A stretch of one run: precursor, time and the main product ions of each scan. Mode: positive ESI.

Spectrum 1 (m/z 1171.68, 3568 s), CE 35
TALL (30-100%): 395.27, 413.35, 419.49, 559.18, 863.60, 883.62, 991.58. MEDIUM (5-30%): 548.04, 1021.54, 1153.47.

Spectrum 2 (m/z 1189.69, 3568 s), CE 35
TALL (30-100%): 683.51, 701.60, 719.57, 847.28, 1009.36, 1027.63, 1171.35. MEDIUM (5-30%): 737.54, 864.56, 900.50.

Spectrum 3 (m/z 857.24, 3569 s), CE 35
TALL (30-100%): 378.23, 396.97, 429.74, 538.15, 576.51, 642.49, 779.16. MEDIUM (5-30%): 265.30, 400.39, 694.14.

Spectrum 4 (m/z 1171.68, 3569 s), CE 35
TALL (30-100%): 413.32, 559.39, 683.59, 701.24, 863.60, 883.39, 1009.46, 1025.55. MEDIUM (5-30%): 575.17, 829.57.

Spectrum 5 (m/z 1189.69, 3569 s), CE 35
TALL (30-100%): 701.47, 702.33, 847.61, 1027.29, 1027.89. MEDIUM (5-30%): 683.49, 719.45, 829.58, 1009.66, 1044.57.

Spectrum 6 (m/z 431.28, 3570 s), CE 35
TALL (30-100%): 285.14, 369.24, 395.24, 413.21. MEDIUM (5-30%): 173.04, 189.15, 257.09, 267.25, 283.16, 377.27.

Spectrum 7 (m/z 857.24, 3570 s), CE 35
TALL (30-100%): 265.22, 408.33, 569.37, 695.58, 704.57, 728.42, 730.93, 828.64, 836.81, 839.47.

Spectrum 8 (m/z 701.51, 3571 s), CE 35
TALL (30-100%): 347.21, 521.50, 553.45, 555.56, 563.34, 571.75, 637.70, 647.42, 665.40, 683.45.

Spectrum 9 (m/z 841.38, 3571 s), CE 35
TALL (30-100%): 413.33, 575.26, 679.39, 797.42, 823.25. MEDIUM (5-30%): 267.27, 285.16, 411.24, 661.22, 805.26.

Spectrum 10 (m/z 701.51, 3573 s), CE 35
TALL (30-100%): 683.60. MEDIUM (5-30%): 213.32, 241.24, 277.30, 297.26, 391.44, 449.45, 527.41, 555.51, 665.38.

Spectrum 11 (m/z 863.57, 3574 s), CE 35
TALL (30-100%): 267.21, 285.19, 286.27, 413.22, 575.37, 576.35, 701.91, 727.17, 728.31, 846.42.

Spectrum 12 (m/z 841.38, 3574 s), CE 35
TALL (30-100%): 413.36, 575.37, 797.32, 823.39. MEDIUM (5-30%): 267.23, 285.24, 599.28, 661.38, 679.29, 822.60.

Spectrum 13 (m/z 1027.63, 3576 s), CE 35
TALL (30-100%): 701.42, 881.57. MEDIUM (5-30%): 639.51, 645.45, 683.57, 759.73, 829.44, 847.59, 865.43, 1009.77.

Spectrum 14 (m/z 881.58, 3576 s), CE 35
TALL (30-100%): 701.41, 863.29. MEDIUM (5-30%): 553.51, 571.49, 639.51, 683.51, 718.93, 719.61, 845.58. SHORT (0-5%): 665.60.

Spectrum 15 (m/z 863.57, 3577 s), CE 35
TALL (30-100%): 267.15, 285.40, 413.20, 555.52, 575.38, 576.50, 728.50, 846.48. MEDIUM (5-30%): 714.22, 845.42.

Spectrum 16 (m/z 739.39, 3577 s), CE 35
TALL (30-100%): 267.00, 339.21, 414.42, 445.41, 457.18, 484.03, 500.17, 575.28, 576.46, 588.38.

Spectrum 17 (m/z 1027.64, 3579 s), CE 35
TALL (30-100%): 553.51, 683.52, 701.52, 829.73, 847.44, 881.49, 991.71, 1009.73. MEDIUM (5-30%): 409.34, 719.45.

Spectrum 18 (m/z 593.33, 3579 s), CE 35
TALL (30-100%): 413.30, 575.27. MEDIUM (5-30%): 171.16, 226.98, 262.18, 266.93, 285.21, 330.20, 421.26, 431.32.

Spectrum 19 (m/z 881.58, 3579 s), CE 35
TALL (30-100%): 701.44, 863.48. MEDIUM (5-30%): 553.52, 639.52, 665.49, 683.46, 719.63. SHORT (0-5%): 555.47, 571.49, 845.63.

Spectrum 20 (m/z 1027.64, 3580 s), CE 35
TALL (30-100%): 701.89, 702.63, 720.62, 848.51, 882.37, 1010.50. MEDIUM (5-30%): 684.70, 812.33, 847.56, 992.49.

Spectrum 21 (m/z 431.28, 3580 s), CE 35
TALL (30-100%): 258.27, 268.19, 285.28, 286.30, 396.29, 414.35. MEDIUM (5-30%): 189.07, 257.27, 370.29, 413.26.

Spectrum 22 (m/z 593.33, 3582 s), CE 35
TALL (30-100%): 413.33, 575.33. MEDIUM (5-30%): 173.31, 175.39, 227.18, 229.33, 297.09, 431.11, 486.40, 576.65.

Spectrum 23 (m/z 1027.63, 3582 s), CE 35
TALL (30-100%): 701.46, 719.54, 847.53, 865.61, 881.53, 1009.48. MEDIUM (5-30%): 683.49, 829.71, 846.90, 991.36.

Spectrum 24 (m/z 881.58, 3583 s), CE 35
TALL (30-100%): 701.40, 863.41. MEDIUM (5-30%): 553.37, 639.47, 665.62, 683.45, 719.01, 719.62. SHORT (0-5%): 555.29, 845.65.

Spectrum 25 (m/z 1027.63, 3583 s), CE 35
TALL (30-100%): 684.29, 701.62, 702.51, 848.51, 882.56, 992.48, 1010.49. MEDIUM (5-30%): 830.64, 866.70, 1027.97.

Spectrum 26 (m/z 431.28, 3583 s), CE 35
TALL (30-100%): 268.21, 285.21, 286.23, 370.27, 396.30, 414.29. MEDIUM (5-30%): 189.14, 257.28, 266.18, 267.19.

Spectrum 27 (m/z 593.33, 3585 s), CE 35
TALL (30-100%): 229.20, 259.24, 311.37, 383.20, 401.46, 407.54, 413.27, 431.48, 575.32. MEDIUM (5-30%): 285.27.

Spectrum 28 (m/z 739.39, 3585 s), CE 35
TALL (30-100%): 239.33, 245.11, 295.11, 309.47, 421.18, 498.26, 576.39, 582.85, 720.80, 721.74.

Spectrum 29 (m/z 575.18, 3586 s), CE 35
TALL (30-100%): 395.19, 413.38, 557.17. MEDIUM (5-30%): 229.24, 255.28, 257.13, 265.27, 267.10, 301.28, 393.71.

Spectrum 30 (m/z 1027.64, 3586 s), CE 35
TALL (30-100%): 556.74, 618.31, 702.29, 747.10, 847.93. MEDIUM (5-30%): 701.33, 773.75, 811.69, 854.42, 938.67.

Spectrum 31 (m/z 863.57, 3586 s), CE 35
TALL (30-100%): 267.11, 269.35, 284.97, 337.22, 413.41, 431.23, 573.21, 575.37, 683.69, 701.64.

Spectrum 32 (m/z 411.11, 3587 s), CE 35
TALL (30-100%): 393.20. MEDIUM (5-30%): 192.97, 199.18, 257.18, 270.35, 289.92, 307.05, 315.22, 375.16, 392.40.

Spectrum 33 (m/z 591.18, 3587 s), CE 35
TALL (30-100%): 227.30, 255.07, 311.18, 371.32, 392.90, 410.60, 411.28, 543.76, 554.32, 561.26.

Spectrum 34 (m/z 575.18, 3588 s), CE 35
TALL (30-100%): 413.28. MEDIUM (5-30%): 196.92, 201.15, 267.17, 285.25, 307.29, 349.11, 393.27, 411.36, 557.41.

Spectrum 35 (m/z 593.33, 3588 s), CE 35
TALL (30-100%): 251.14, 278.22, 328.49, 338.69, 351.53, 360.52, 549.54, 566.41, 576.30. MEDIUM (5-30%): 327.07.

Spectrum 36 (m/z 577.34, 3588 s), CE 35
TALL (30-100%): 395.50, 413.36, 431.30, 541.30, 559.36. MEDIUM (5-30%): 213.12, 239.30, 301.15, 415.36, 558.63.

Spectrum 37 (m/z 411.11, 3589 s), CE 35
TALL (30-100%): 392.36, 393.27. MEDIUM (5-30%): 218.40, 230.93, 251.08, 258.97, 303.29, 365.73, 374.15, 374.89.

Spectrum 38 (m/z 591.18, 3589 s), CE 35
TALL (30-100%): 170.26, 248.66, 255.44, 263.25, 297.24, 307.29, 395.88, 411.01, 443.51, 537.32.

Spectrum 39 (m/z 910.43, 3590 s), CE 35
TALL (30-100%): 540.52, 850.83, 851.56, 860.39, 865.80. MEDIUM (5-30%): 910.70.

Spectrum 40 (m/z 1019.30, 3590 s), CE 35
TALL (30-100%): 284.25, 481.50, 636.46, 887.29. MEDIUM (5-30%): 549.28.

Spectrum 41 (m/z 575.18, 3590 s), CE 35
TALL (30-100%): 393.42, 395.28, 413.28, 429.30, 539.34, 556.56. MEDIUM (5-30%): 267.19, 269.22, 283.31, 557.29.

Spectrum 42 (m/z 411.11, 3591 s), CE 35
TALL (30-100%): 392.70, 393.41. MEDIUM (5-30%): 163.24, 170.99, 253.39, 297.40, 318.85, 333.26, 375.09, 397.78.

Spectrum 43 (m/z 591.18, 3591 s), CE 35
TALL (30-100%): 309.52, 384.42, 429.48, 573.53. MEDIUM (5-30%): 251.09, 307.60, 308.34, 401.23, 433.31, 547.31.

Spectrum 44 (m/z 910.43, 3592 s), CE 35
TALL (30-100%): 597.67.

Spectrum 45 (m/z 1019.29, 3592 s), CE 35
TALL (30-100%): 752.69.

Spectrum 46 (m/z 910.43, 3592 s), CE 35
TALL (30-100%): 547.08, 588.67, 651.44. MEDIUM (5-30%): 754.58, 835.86.

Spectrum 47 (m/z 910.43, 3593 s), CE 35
TALL (30-100%): 642.54.

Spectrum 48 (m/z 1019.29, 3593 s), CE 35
TALL (30-100%): 489.31, 671.28, 873.60. MEDIUM (5-30%): 875.91.

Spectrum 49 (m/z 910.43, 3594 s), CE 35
TALL (30-100%): 625.62, 686.96, 735.33.

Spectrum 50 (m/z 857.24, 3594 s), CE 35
TALL (30-100%): 253.31, 695.65, 795.44, 839.37. MEDIUM (5-30%): 279.22, 393.51, 410.03, 725.70, 829.38.

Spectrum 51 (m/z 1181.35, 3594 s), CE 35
TALL (30-100%): 468.28, 469.31, 584.53, 752.24, 813.65. MEDIUM (5-30%): 455.14.

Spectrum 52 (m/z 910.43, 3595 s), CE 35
TALL (30-100%): 529.35, 727.11, 800.79, 892.49, 910.53.

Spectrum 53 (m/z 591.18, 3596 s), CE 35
TALL (30-100%): 573.46. MEDIUM (5-30%): 181.07, 213.14, 243.40, 283.13, 289.13, 399.36, 531.40, 548.66, 555.34.

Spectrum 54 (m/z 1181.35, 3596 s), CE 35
TALL (30-100%): 943.21. MEDIUM (5-30%): 1094.54.

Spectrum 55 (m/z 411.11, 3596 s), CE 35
TALL (30-100%): 393.23, 394.30. MEDIUM (5-30%): 193.22, 211.07, 279.26, 280.80, 349.57, 365.25, 370.28, 375.26.

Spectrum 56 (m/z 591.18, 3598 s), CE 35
TALL (30-100%): 573.40, 574.34. MEDIUM (5-30%): 227.06, 238.13, 309.31, 393.21, 429.09, 453.47, 555.17, 563.50.

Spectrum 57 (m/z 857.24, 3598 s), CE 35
TALL (30-100%): 252.97, 424.24, 667.81, 739.67, 743.58. MEDIUM (5-30%): 295.52, 644.06, 693.84, 807.69.

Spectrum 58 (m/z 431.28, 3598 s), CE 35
TALL (30-100%): 363.23, 412.58, 413.22. MEDIUM (5-30%): 189.08, 209.20, 265.24, 284.74, 323.16, 337.04, 391.65.

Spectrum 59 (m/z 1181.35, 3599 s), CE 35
TALL (30-100%): 468.32, 914.50, 977.49, 1049.52, 1162.70.

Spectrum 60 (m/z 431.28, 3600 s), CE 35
TALL (30-100%): 196.92, 215.28, 283.10, 285.39, 287.20, 377.30, 413.39. MEDIUM (5-30%): 223.27, 257.38, 290.26.

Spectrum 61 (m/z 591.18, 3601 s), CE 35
TALL (30-100%): 309.25, 573.52, 574.50. MEDIUM (5-30%): 227.35, 243.29, 255.17, 373.49, 377.17, 428.94, 555.36.

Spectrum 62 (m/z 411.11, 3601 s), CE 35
TALL (30-100%): 393.25, 394.13. MEDIUM (5-30%): 227.11, 241.15, 281.11, 303.31, 353.38, 365.50, 370.48, 375.20.

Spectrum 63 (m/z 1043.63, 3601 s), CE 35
TALL (30-100%): 319.34, 389.26, 677.62, 787.55, 862.74, 981.46, 999.69, 1031.71.

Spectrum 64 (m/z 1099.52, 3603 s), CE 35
TALL (30-100%): 815.08, 817.69, 1080.41. MEDIUM (5-30%): 921.77.

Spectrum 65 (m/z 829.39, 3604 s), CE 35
TALL (30-100%): 250.21, 474.28, 723.32. MEDIUM (5-30%): 265.15, 293.13, 310.17, 355.15, 356.24, 439.26, 811.43.

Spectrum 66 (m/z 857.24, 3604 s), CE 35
TALL (30-100%): 281.38, 693.51, 694.34, 758.28, 770.19, 838.09. MEDIUM (5-30%): 533.02.

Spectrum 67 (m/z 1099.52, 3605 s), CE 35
TALL (30-100%): 466.23, 773.32, 817.44, 953.70, 1055.48. MEDIUM (5-30%): 1044.47.

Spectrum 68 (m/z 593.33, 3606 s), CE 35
TALL (30-100%): 413.20, 431.30, 557.51, 575.18. MEDIUM (5-30%): 283.22, 411.17, 429.23, 446.65, 539.35, 549.02.

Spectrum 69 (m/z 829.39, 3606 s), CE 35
TALL (30-100%): 250.10, 356.11, 474.26, 723.39. MEDIUM (5-30%): 265.02, 293.18, 338.21, 355.16, 619.12, 811.38.

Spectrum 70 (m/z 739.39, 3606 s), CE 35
TALL (30-100%): 254.94, 309.21, 360.03, 431.26, 489.23, 523.21, 539.16, 559.10, 684.83, 695.61.

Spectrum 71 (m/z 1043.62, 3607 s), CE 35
TALL (30-100%): 897.45, 999.41. MEDIUM (5-30%): 451.35, 457.69, 477.35, 881.59, 981.58, 1000.42.

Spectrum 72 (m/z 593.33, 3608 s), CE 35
TALL (30-100%): 395.32, 413.20, 575.34. MEDIUM (5-30%): 257.15, 283.20, 369.18, 431.22, 535.33, 539.38, 557.17.

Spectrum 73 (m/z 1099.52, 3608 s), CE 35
TALL (30-100%): 528.45, 817.93.

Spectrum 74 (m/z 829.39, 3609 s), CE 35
TALL (30-100%): 250.13, 356.13, 474.15, 723.39. MEDIUM (5-30%): 265.12, 293.10, 338.07, 355.14, 619.29, 811.33.

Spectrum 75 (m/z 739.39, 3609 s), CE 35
TALL (30-100%): 285.36, 451.25, 576.37, 577.13, 593.20, 656.79, 703.50, 720.33, 721.33, 722.01.

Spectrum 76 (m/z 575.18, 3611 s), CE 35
TALL (30-100%): 255.08, 283.15, 358.78, 393.23, 394.91, 411.21, 429.33, 538.99, 556.78, 557.52.

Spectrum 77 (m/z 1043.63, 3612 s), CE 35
TALL (30-100%): 999.48, 1029.21, 1043.75.

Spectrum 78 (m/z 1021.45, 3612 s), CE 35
TALL (30-100%): 503.17, 890.12, 979.64. MEDIUM (5-30%): 349.17, 442.37, 513.77, 665.89, 667.19, 789.98. SHORT (0-5%): 678.40.

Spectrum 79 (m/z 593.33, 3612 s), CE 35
TALL (30-100%): 172.97, 575.41. MEDIUM (5-30%): 213.21, 280.69, 283.26, 313.58, 357.21, 365.15, 396.15, 557.65.

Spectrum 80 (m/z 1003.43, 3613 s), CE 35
TALL (30-100%): 389.53, 534.99, 931.91.

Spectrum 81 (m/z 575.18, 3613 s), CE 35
TALL (30-100%): 255.25, 283.12, 393.20, 395.04, 411.29, 429.27, 539.31, 556.87, 557.47. MEDIUM (5-30%): 375.24.

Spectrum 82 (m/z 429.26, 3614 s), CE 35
TALL (30-100%): 255.23, 283.19. MEDIUM (5-30%): 159.05, 161.09, 172.96, 227.16, 253.22, 265.14, 393.32, 411.19.

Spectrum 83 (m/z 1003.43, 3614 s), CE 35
TALL (30-100%): 333.16, 569.54, 651.40, 899.13. MEDIUM (5-30%): 985.84.

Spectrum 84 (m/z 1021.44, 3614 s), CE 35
TALL (30-100%): 778.03, 890.06. MEDIUM (5-30%): 534.37, 850.89, 870.42, 1002.69, 1021.11. SHORT (0-5%): 677.76, 757.69, 841.37.

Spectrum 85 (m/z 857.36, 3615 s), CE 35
TALL (30-100%): 429.25, 677.18, 695.53, 839.32. MEDIUM (5-30%): 347.16, 365.23, 445.39, 495.36, 507.41, 659.37.

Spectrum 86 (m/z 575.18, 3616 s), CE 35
TALL (30-100%): 283.24, 393.26, 411.23, 429.21, 539.38, 557.39. MEDIUM (5-30%): 267.06, 358.88, 394.98, 556.56.

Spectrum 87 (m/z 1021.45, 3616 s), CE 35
TALL (30-100%): 778.01, 789.69, 890.17, 891.05, 1021.72. MEDIUM (5-30%): 455.45, 666.15, 711.61, 975.95.

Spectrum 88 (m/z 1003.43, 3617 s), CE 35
TALL (30-100%): 447.14, 584.38, 621.34, 813.48, 857.72.

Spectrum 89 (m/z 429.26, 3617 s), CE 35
TALL (30-100%): 255.15, 283.15. MEDIUM (5-30%): 159.05, 161.09, 173.04, 201.05, 227.19, 265.24, 393.34, 411.18.

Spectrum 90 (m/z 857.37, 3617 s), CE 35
TALL (30-100%): 263.19, 301.13, 429.30, 677.06, 839.39. MEDIUM (5-30%): 255.23, 265.15, 283.24, 573.58, 821.57.

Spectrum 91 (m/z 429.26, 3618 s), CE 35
TALL (30-100%): 255.28, 283.15. MEDIUM (5-30%): 159.06, 160.95, 173.04, 187.05, 227.14, 265.19, 393.26, 411.22.

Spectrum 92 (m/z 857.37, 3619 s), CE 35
TALL (30-100%): 299.13, 323.18, 383.31, 411.21, 429.33, 447.07, 677.34, 695.19, 803.22, 839.25.

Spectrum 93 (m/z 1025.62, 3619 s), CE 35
TALL (30-100%): 429.38, 699.61, 701.54, 717.75, 790.31, 827.64, 845.35, 863.28, 905.58, 1007.69.

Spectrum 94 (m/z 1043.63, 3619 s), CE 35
TALL (30-100%): 572.54, 718.60, 724.29, 825.38, 864.70, 882.46, 898.27, 928.04, 1000.41, 1026.48.

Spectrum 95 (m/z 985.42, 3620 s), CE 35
TALL (30-100%): 355.21, 549.33, 665.27, 711.47, 803.39, 821.97, 836.20, 839.02, 842.51, 967.51.

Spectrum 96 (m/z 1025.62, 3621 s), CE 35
TALL (30-100%): 361.43, 605.76, 809.75, 980.97, 1025.69. MEDIUM (5-30%): 307.16, 597.64, 845.67, 857.44, 879.57.

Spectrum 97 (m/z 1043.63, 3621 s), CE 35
TALL (30-100%): 450.85, 491.61, 554.61, 602.09, 616.33, 680.90, 846.87, 922.24. MEDIUM (5-30%): 594.31.

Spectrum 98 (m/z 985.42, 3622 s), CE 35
TALL (30-100%): 319.19, 411.42, 429.31, 539.45, 693.36, 705.15, 770.83, 839.28, 931.21, 967.45.

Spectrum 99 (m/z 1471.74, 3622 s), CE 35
TALL (30-100%): 1472.04.

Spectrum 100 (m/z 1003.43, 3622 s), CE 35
TALL (30-100%): 432.12, 621.45, 858.66, 972.14. MEDIUM (5-30%): 945.63.

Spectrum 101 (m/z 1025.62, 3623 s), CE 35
TALL (30-100%): 447.18, 495.61, 753.43, 862.98, 981.62. MEDIUM (5-30%): 393.54, 571.47.

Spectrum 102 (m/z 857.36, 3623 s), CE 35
TALL (30-100%): 286.97, 289.44, 301.01, 429.28, 527.23, 573.44, 659.38, 695.34, 821.16, 839.30.

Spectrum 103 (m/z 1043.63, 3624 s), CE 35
TALL (30-100%): 854.63, 882.64, 898.37, 1000.95, 1015.62. MEDIUM (5-30%): 563.62.

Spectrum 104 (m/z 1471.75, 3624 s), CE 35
TALL (30-100%): 1325.19, 1409.86, 1427.47.

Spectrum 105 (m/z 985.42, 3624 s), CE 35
TALL (30-100%): 457.17, 711.10. MEDIUM (5-30%): 545.43, 713.02.

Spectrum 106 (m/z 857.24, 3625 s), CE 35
TALL (30-100%): 247.00, 340.91, 347.55, 390.14, 411.53, 502.45, 812.17, 813.70, 839.39. MEDIUM (5-30%): 293.34.

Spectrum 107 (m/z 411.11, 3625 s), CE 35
TALL (30-100%): 392.57, 393.35. MEDIUM (5-30%): 157.04, 211.26, 295.39, 297.18, 337.28, 365.37, 375.14, 383.40.

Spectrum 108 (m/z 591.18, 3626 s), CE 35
TALL (30-100%): 229.24, 264.89, 285.14, 403.29, 411.47, 444.21, 445.36, 536.71, 572.61, 573.30.

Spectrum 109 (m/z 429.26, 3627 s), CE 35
TALL (30-100%): 189.16, 229.25, 255.14, 257.34, 267.28, 283.17, 285.21, 369.26, 395.30, 413.14.

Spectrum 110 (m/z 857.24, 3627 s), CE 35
TALL (30-100%): 694.34, 758.82, 825.23. MEDIUM (5-30%): 728.34, 791.16, 813.69.

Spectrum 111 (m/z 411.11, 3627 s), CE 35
TALL (30-100%): 393.20. MEDIUM (5-30%): 197.00, 239.09, 253.25, 291.14, 297.24, 305.37, 317.18, 381.66, 392.30.

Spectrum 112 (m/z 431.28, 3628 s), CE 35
TALL (30-100%): 257.29, 265.20, 267.27, 285.35, 395.34, 413.19. MEDIUM (5-30%): 189.15, 215.05, 229.28, 283.31.

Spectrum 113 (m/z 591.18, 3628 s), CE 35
TALL (30-100%): 227.06, 265.09, 411.24, 429.41, 537.44, 565.11, 572.65, 573.43, 575.21. MEDIUM (5-30%): 255.32.

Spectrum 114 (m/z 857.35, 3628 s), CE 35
TALL (30-100%): 685.48, 694.46, 695.16, 768.45, 797.36.

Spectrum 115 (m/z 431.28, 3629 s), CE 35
TALL (30-100%): 189.10, 257.23, 265.26, 267.19, 283.11, 285.21, 369.29, 395.28, 412.74, 413.44.

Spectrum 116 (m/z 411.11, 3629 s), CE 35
TALL (30-100%): 392.65, 393.40. MEDIUM (5-30%): 157.01, 185.03, 205.15, 297.30, 311.09, 365.38, 370.31, 375.07.

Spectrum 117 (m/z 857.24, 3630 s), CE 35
TALL (30-100%): 527.56, 677.61, 711.99. MEDIUM (5-30%): 472.38.

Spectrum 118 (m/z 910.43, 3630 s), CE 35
TALL (30-100%): 321.28, 865.66.

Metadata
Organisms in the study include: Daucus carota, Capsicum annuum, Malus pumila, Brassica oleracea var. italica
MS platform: LTQ-FT (Thermo Fisher Scientific)
This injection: tissue: fruit; organism: Capsicum annuum; isolate: KDRI2022_SE62_KP008
Dataset: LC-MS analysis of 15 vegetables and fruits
